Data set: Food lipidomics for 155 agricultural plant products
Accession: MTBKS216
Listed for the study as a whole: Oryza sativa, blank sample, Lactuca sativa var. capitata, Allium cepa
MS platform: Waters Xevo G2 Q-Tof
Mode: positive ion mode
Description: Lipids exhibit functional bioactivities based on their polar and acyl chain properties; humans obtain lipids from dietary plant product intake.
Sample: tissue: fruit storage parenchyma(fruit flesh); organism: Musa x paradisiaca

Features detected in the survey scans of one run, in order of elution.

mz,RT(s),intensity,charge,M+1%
886.7817,508,8.2e2,-,-
758.5815,508,6.6e2,-,-
905.8323,508,6.5e2,-,-
936.8100,508,7.4e2,-,-
893.8156,508,4.9e2,-,-
920.8159,509,8.0e2,-,-
125.1058,509,5.5e2,-,-
906.8000,509,4.8e2,-,-
919.8281,509,1.1e3,-,-
1142.3523,509,8.0e2,-,-
980.8473,509,4.5e2,-,-
938.8342,509,3.4e2,-,-
198.1636,509,2.9e2,-,-
936.8219,510,6.1e2,-,-
1142.3706,510,5.7e2,-,-
279.1518,511,5.7e2,-,-
951.8315,511,5.6e2,1,76
1004.8941,511,5.4e2,1,60
922.8126,511,5.1e2,-,-
1145.3568,511,3.9e2,-,-
930.8066,512,1.0e3,-,-
251.1838,512,2.8e2,-,-
944.8325,513,9.5e2,1,77
207.1611,513,8.1e2,-,-
976.8496,513,6.5e2,-,-
392.2871,513,6.0e2,-,-
963.8453,513,3.0e2,-,-
895.7426,514,3.9e2,-,-
167.0320,514,3.5e2,-,-
149.0232,515,9.5e2,-,-
1004.9110,515,4.2e2,-,-
931.8006,515,4.2e2,-,-
756.5528,515,3.1e2,-,-
948.8170,515,3.0e2,-,-
427.3803,515,4.0e2,-,-
151.1244,515,3.5e2,-,-
929.8405,515,2.9e2,-,-
895.7107,516,6.8e2,-,-
992.8699,516,4.1e2,-,-
727.6610,516,4.0e2,1,59
338.3444,516,3.0e2,-,-
811.7685,516,8.0e2,-,-
1016.8721,516,7.4e2,1,65
690.5184,516,7.3e2,-,-
279.1651,516,5.3e2,-,-
929.8647,516,4.9e2,1,54
1229.1483,516,3.2e2,-,-
862.7668,517,8.8e2,-,-
912.7917,517,4.5e2,-,-
206.1559,517,3.4e2,-,-
922.7372,517,3.0e2,-,-
880.7357,518,9.9e2,-,-
877.8006,518,8.4e2,-,-
151.1215,518,5.3e2,-,-
301.2149,518,4.5e2,-,-
171.1423,518,3.3e2,-,-
149.0274,519,5.5e2,-,-
1016.8839,519,4.2e2,-,-
888.8010,520,4.6e2,-,-
395.3625,520,4.4e2,-,-
279.1583,520,3.6e2,-,-
943.8554,521,9.9e2,-,-
690.6109,521,7.2e2,-,-
914.8033,521,6.8e2,-,-
905.7594,521,6.6e2,-,-
427.3708,521,4.0e2,-,-
1017.8850,521,3.8e2,-,-
1030.9078,521,2.8e2,-,-
690.6277,521,8.0e2,-,-
758.5728,521,4.9e2,-,-
716.5186,521,3.9e2,-,-
155.1149,521,3.4e2,-,-
427.3956,521,3.1e2,-,-
928.8273,522,9.0e2,-,-
125.1058,522,7.1e2,-,-
199.1686,522,3.8e2,-,-
1031.9155,522,3.2e2,-,-
906.7526,523,5.0e2,-,-
849.7894,523,3.9e2,-,-
171.1276,523,3.0e2,-,-
840.7472,523,5.7e2,-,-
929.8421,523,5.2e2,-,-
971.8449,523,3.6e2,-,-
927.8163,523,9.5e2,-,-
691.6248,523,3.1e2,-,-
338.3388,523,4.4e2,-,-
822.7591,523,3.4e2,-,-
111.0927,524,4.3e2,-,-
958.8170,524,2.8e2,-,-
147.9353,524,9.7e2,-,-
904.8286,524,4.8e2,-,-
690.4993,524,4.0e2,-,-
905.7734,524,4.0e2,-,-
930.8306,524,5.8e2,-,-
279.1611,524,5.5e2,-,-
301.2192,524,4.7e2,-,-
938.8224,524,6.0e2,1,70
395.3760,524,3.2e2,-,-
852.7939,525,6.2e2,-,-
838.7789,525,5.0e2,-,-
183.1532,525,5.2e2,-,-
706.6219,525,3.6e2,-,-
427.3657,525,3.4e2,-,-
826.7461,525,4.1e2,-,-
940.8642,525,4.0e2,-,-
128.1076,525,7.8e2,-,-
705.6500,525,6.6e2,-,-
207.1608,526,6.0e2,-,-
889.7972,526,4.3e2,-,-
829.7424,526,4.1e2,-,-
938.8136,526,6.1e2,-,-
829.7229,526,6.0e2,-,-
279.1571,526,3.9e2,-,-
829.7032,526,5.4e2,-,-
309.2302,526,4.2e2,-,-
853.7732,526,3.2e2,-,-
867.8099,527,7.9e2,-,-
939.8292,527,3.7e2,-,-
940.8425,527,7.7e2,-,-
171.1495,527,6.3e2,-,-
427.3774,527,4.9e2,-,-
147.9317,527,9.8e2,-,-
942.8444,527,5.1e2,-,-
931.7687,527,2.9e2,-,-
139.1233,527,4.9e2,-,-
880.8116,527,4.6e2,-,-
705.6363,527,3.6e2,-,-
679.6245,527,3.5e2,-,-
966.8710,528,6.1e2,-,-
188.9646,528,3.9e2,-,-
155.1180,528,3.0e2,-,-
954.8616,528,6.2e2,-,-
922.8234,528,3.2e2,-,-
879.8384,529,5.3e2,-,-
856.7412,530,9.7e2,1,27
879.7991,530,7.9e2,-,-
929.8218,530,6.5e2,-,-
871.7100,530,6.3e2,1,51
921.8322,530,4.6e2,-,-
934.8650,530,4.0e2,-,-
207.1617,530,3.8e2,-,-
392.2941,531,4.8e2,-,-
931.7913,531,3.4e2,-,-
970.8653,531,3.3e2,-,-
996.8638,531,2.9e2,-,-
952.8745,531,2.9e2,-,-
147.9333,531,6.8e2,-,-
881.7778,531,6.1e2,-,-
980.8836,531,4.7e2,1,74
938.8509,531,3.0e2,-,-
906.8151,532,6.5e2,-,-
692.5108,532,3.0e2,-,-
149.0240,532,8.6e2,-,-
894.8354,532,7.8e2,-,-
545.5152,533,9.7e2,-,-
882.7390,533,5.9e2,-,-
792.7367,533,4.5e2,-,-
831.7653,533,4.2e2,-,-
1216.3833,533,4.0e2,1,64
699.6635,534,9.4e2,-,-
890.8263,534,5.8e2,-,-
930.8549,534,5.3e2,-,-
889.7956,534,5.2e2,-,-
546.5113,534,4.5e2,-,-
992.8960,534,3.7e2,-,-
716.5235,534,3.5e2,-,-
888.7738,534,4.6e2,-,-
929.8324,534,4.4e2,-,-
199.1700,535,4.1e2,-,-
1000.8627,535,3.9e2,-,-
919.8470,536,1.1e3,-,-
839.7977,536,7.5e2,-,-
897.7256,536,4.3e2,-,-
1006.9076,536,3.5e2,-,-
838.7671,536,7.0e2,-,-
167.0347,537,5.1e2,-,-
906.8272,537,4.9e2,-,-
947.8450,537,4.9e2,-,-
992.9110,537,4.1e2,-,-
1018.8994,537,3.2e2,-,-
932.8136,537,2.8e2,-,-
111.0904,537,2.8e2,-,-
1006.8963,538,8.2e2,-,-
879.8000,538,7.2e2,-,-
139.1259,538,3.6e2,-,-
129.1023,538,5.8e2,-,-
199.1680,538,3.3e2,-,-
945.8764,539,9.9e2,-,-
943.8192,539,6.3e2,-,-
943.8677,539,5.4e2,-,-
719.6512,539,3.5e2,-,-
423.3954,539,4.1e2,-,-
907.7614,539,3.2e2,-,-
866.8086,539,3.2e2,-,-
980.8561,539,4.1e2,-,-
151.1238,539,4.1e2,-,-
995.8945,539,3.9e2,-,-
905.8194,539,3.9e2,-,-
1032.9069,539,3.1e2,-,-
957.8174,539,3.0e2,-,-
881.7713,540,6.1e2,-,-
810.7566,540,4.8e2,-,-
905.8302,540,7.6e2,-,-
392.2865,540,7.0e2,-,-
882.7433,540,5.5e2,-,-
718.6418,540,5.1e2,-,-
128.1090,540,3.5e2,-,-
916.8245,540,3.5e2,-,-
207.1607,540,5.3e2,-,-
993.8663,541,9.4e2,-,-
1068.8955,541,4.3e2,-,-
892.8261,541,3.5e2,-,-
850.7902,541,9.6e2,-,-
919.8306,541,3.3e2,-,-
171.1426,541,6.1e2,-,-
955.8207,541,3.5e2,-,-
690.5077,541,6.9e2,-,-
945.8526,541,5.3e2,-,-
733.6479,541,3.1e2,-,-
824.7643,541,2.8e2,-,-
929.8256,542,4.4e2,-,-
1229.1662,542,3.3e2,-,-
1068.9211,542,2.8e2,1,48
183.1488,542,7.0e2,-,-
838.8061,542,6.2e2,-,-
978.8812,542,5.9e2,-,-
1033.9204,542,3.8e2,-,-
842.7530,542,4.9e2,-,-
423.4108,542,3.3e2,-,-
880.8253,542,2.7e2,-,-
994.8556,543,5.7e2,-,-
234.0560,543,4.9e2,-,-
871.5724,543,4.0e2,-,-
981.8634,543,3.6e2,-,-
719.6424,543,2.8e2,-,-
866.8173,543,4.0e2,-,-
111.0922,543,3.3e2,-,-
694.6521,543,3.1e2,-,-
219.1686,543,7.5e2,-,-
955.8322,543,3.1e2,-,-
917.8521,543,3.1e2,-,-
395.3703,543,6.1e2,-,-
839.7903,543,4.4e2,-,-
139.1229,544,3.6e2,-,-
694.6209,544,2.8e2,-,-
183.1529,544,5.2e2,-,-
865.8043,544,4.7e2,-,-
171.1513,544,4.6e2,-,-
129.1051,544,3.5e2,-,-
824.7696,544,2.8e2,-,-
973.8696,544,6.6e2,-,-
931.8472,544,5.0e2,1,31
842.7760,544,4.4e2,1,85
906.8245,544,3.2e2,-,-
734.6962,544,3.2e2,-,-
954.8347,544,3.1e2,-,-
941.8450,545,9.3e2,-,-
125.1093,545,5.9e2,-,-
301.2199,545,4.5e2,-,-
758.5689,545,2.8e2,-,-
864.8012,545,7.5e2,-,-
398.3779,545,5.1e2,-,-
167.0342,545,4.9e2,-,-
907.7759,545,5.6e2,-,-
890.8022,545,4.9e2,-,-
917.8321,545,4.7e2,-,-
946.8763,545,4.0e2,-,-
707.6541,545,3.9e2,-,-
929.8126,546,9.2e2,-,-
199.1721,546,6.2e2,-,-
1018.9023,546,5.5e2,-,-
1032.9052,546,3.3e2,-,-
111.0950,546,3.0e2,-,-
279.1548,546,5.6e2,-,-
824.7441,546,4.9e2,-,-
931.8574,546,4.6e2,-,-
188.9592,547,9.4e2,-,-
169.1307,547,6.2e2,-,-
1019.9095,547,5.3e2,-,-
111.0893,547,4.0e2,-,-
824.7735,547,3.8e2,-,-
972.8706,547,5.2e2,-,-
689.6195,547,3.1e2,-,-
956.8323,547,3.0e2,-,-
931.8455,548,6.0e2,-,-
427.3713,548,4.9e2,-,-
156.1367,548,3.9e2,-,-
946.8573,548,3.1e2,-,-
157.1346,548,3.0e2,-,-
918.8145,548,7.2e2,-,-
890.8368,548,6.6e2,-,-
711.6080,548,3.2e2,-,-
171.1503,549,6.5e2,-,-
908.7875,549,5.7e2,-,-
195.1236,549,3.9e2,-,-
688.4892,549,3.6e2,-,-
945.8704,549,6.9e2,-,-
916.8322,549,5.2e2,-,-
905.8302,549,3.9e2,-,-
998.8974,549,3.1e2,-,-
301.2166,549,6.1e2,-,-
838.7889,549,4.2e2,-,-
410.3872,549,9.6e2,-,-
713.7091,549,6.1e2,-,-
853.8330,549,5.2e2,-,-
183.1488,549,4.6e2,-,-
877.8021,549,3.9e2,-,-
971.8806,550,9.1e2,1,46
139.1263,550,4.2e2,-,-
876.8172,550,3.6e2,-,-
932.8554,550,3.6e2,-,-
142.1227,550,3.0e2,-,-
850.7867,550,2.9e2,-,-
129.1013,550,3.6e2,-,-
198.1587,550,3.4e2,-,-
199.1731,550,2.8e2,-,-
933.7850,550,5.2e2,1,84
707.6381,550,3.4e2,-,-
125.1116,550,3.2e2,-,-
689.6289,550,2.9e2,-,-
279.0909,550,3.9e2,-,-
904.8108,551,5.2e2,-,-
279.1612,551,4.3e2,-,-
149.0249,551,1.0e3,-,-
157.1344,551,4.9e2,-,-
410.3933,551,4.4e2,-,-
970.8348,551,3.8e2,-,-
782.7293,551,3.8e2,-,-
371.3141,551,3.1e2,-,-
169.1313,551,9.8e2,-,-
427.3789,551,7.6e2,-,-
931.8354,551,4.9e2,-,-
944.8775,551,3.7e2,-,-
944.8459,551,4.3e2,-,-
692.6347,551,3.4e2,-,-
864.7909,551,3.2e2,-,-
167.0364,552,4.0e2,-,-
968.8504,552,3.4e2,-,-
891.8153,552,4.3e2,-,-
714.5053,552,4.0e2,-,-
183.1491,552,4.0e2,-,-
155.1206,552,3.4e2,-,-
142.1173,552,3.2e2,-,-
129.1035,552,5.3e2,-,-
151.1229,552,4.9e2,-,-
142.1275,552,3.3e2,-,-
756.5477,552,3.2e2,-,-
169.1356,552,7.3e2,-,-
879.8324,553,8.5e2,-,-
706.6438,553,6.3e2,-,-
1008.8855,553,5.0e2,-,-
169.1283,553,7.7e2,-,-
967.8691,553,6.0e2,-,-
392.2974,553,4.5e2,-,-
966.8476,553,1.0e3,-,-
680.6299,553,7.5e2,-,-
111.0870,553,3.7e2,-,-
852.8229,554,6.9e2,-,-
303.2308,554,3.9e2,-,-
139.1222,554,6.5e2,-,-
966.8248,554,5.4e2,-,-
880.8256,554,6.0e2,-,-
1292.4296,554,3.9e2,1,56
241.2006,555,8.9e2,-,-
967.8525,555,6.7e2,-,-
688.4894,555,6.5e2,-,-
207.1627,555,4.8e2,-,-
716.5202,555,5.2e2,-,-
450.3555,555,3.5e2,-,-
1290.4208,555,4.2e2,-,-
111.0927,555,3.9e2,-,-
114.0906,555,5.4e2,-,-
383.3667,555,5.2e2,-,-
392.2854,555,3.9e2,-,-
125.1087,556,4.8e2,-,-
1292.4018,556,4.3e2,-,-
171.1467,556,8.4e2,-,-
853.8205,556,6.2e2,-,-
690.5126,556,5.3e2,-,-
301.2208,556,5.3e2,-,-
929.8323,556,5.1e2,-,-
894.8379,556,4.1e2,-,-
714.5143,556,3.6e2,-,-
428.3861,556,3.0e2,-,-
853.7913,556,6.9e2,-,-
880.8234,557,1.0e3,-,-
995.8915,557,9.9e2,-,-
169.1319,557,9.8e2,-,-
167.0322,557,5.8e2,-,-
139.1252,557,3.9e2,-,-
151.1234,557,3.8e2,-,-
142.1178,557,3.8e2,-,-
880.8510,557,4.0e2,-,-
241.2045,557,3.0e2,-,-
371.3094,557,2.8e2,-,-
906.8354,558,5.2e2,1,56
128.1089,558,5.2e2,-,-
998.9132,558,4.0e2,-,-
921.8728,559,4.5e2,-,-
883.7843,559,3.1e2,-,-
